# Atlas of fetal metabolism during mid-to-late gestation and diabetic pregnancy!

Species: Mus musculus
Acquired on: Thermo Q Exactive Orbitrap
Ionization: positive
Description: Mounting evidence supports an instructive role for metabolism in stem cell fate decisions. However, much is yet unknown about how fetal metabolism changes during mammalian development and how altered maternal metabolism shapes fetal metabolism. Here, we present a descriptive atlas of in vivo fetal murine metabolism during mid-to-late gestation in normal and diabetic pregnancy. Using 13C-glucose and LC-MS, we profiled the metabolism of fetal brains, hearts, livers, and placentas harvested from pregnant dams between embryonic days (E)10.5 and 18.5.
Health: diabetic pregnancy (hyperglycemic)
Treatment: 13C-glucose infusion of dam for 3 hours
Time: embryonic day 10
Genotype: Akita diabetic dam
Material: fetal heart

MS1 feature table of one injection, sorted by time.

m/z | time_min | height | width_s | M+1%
212.0588 | 0.30 | 3.2e4 | 38 | -
153.1277 | 0.36 | 5.4e3 | 58 | -
268.1043 | 0.36 | 4.3e3 | 58 | -
212.0627 | 0.41 | 5.4e4 | 41 | -
130.0503 | 0.47 | 4.9e3 | 41 | -
338.8844 | 0.47 | 4.1e3 | 21 | -
171.1208 | 0.64 | 6.4e3 | 41 | -
114.0555 | 0.64 | 5.1e3 | 51 | -
200.9684 | 0.64 | 4.9e3 | 58 | -
312.1445 | 0.76 | 4.3e3 | 30 | -
299.1607 | 0.81 | 5.2e3 | 61 | -
243.1380 | 0.93 | 5.2e3 | 34 | -
230.1180 | 0.93 | 5.1e3 | 48 | -
231.1342 | 0.93 | 4.7e3 | 21 | -
188.9581 | 0.93 | 4.5e3 | 61 | -
184.1085 | 0.99 | 5.4e3 | 30 | -
112.0511 | 0.99 | 4.2e3 | 34 | -
212.1769 | 1.09 | 5.4e4 | 75 | -
370.1865 | 1.09 | 5.8e3 | 41 | -
210.0726 | 1.09 | 5.3e3 | 27 | -
205.1188 | 1.09 | 4.1e3 | 41 | -
315.1587 | 1.21 | 7.7e4 | 68 | -
274.1765 | 1.21 | 1.7e4 | 68 | -
342.2026 | 1.21 | 1.5e4 | 58 | -
258.2068 | 1.21 | 4.5e3 | 37 | -
212.0144 | 1.26 | 5.0e4 | 14 | -
412.3067 | 1.43 | 2.9e5 | 12 | -
309.5248 | 1.47 | 2.3e5 | 12 | -
391.9973 | 1.52 | 2.6e5 | 17 | -
72.0443 | 1.65 | 2.6e5 | 31 | -
311.2223 | 1.70 | 2.8e5 | 11 | -
429.2076 | 1.75 | 2.7e5 | 28 | -
371.3277 | 1.79 | 2.7e5 | 11 | -
157.0863 | 1.79 | 2.4e5 | 35 | -
216.1965 | 1.84 | 2.8e5 | 11 | -
227.1283 | 1.84 | 2.7e5 | 17 | -
313.3219 | 1.88 | 2.6e5 | 32 | -
292.2122 | 1.88 | 2.4e5 | 11 | -
111.1174 | 1.93 | 2.8e5 | 18 | -
282.2326 | 1.93 | 2.8e5 | 24 | -
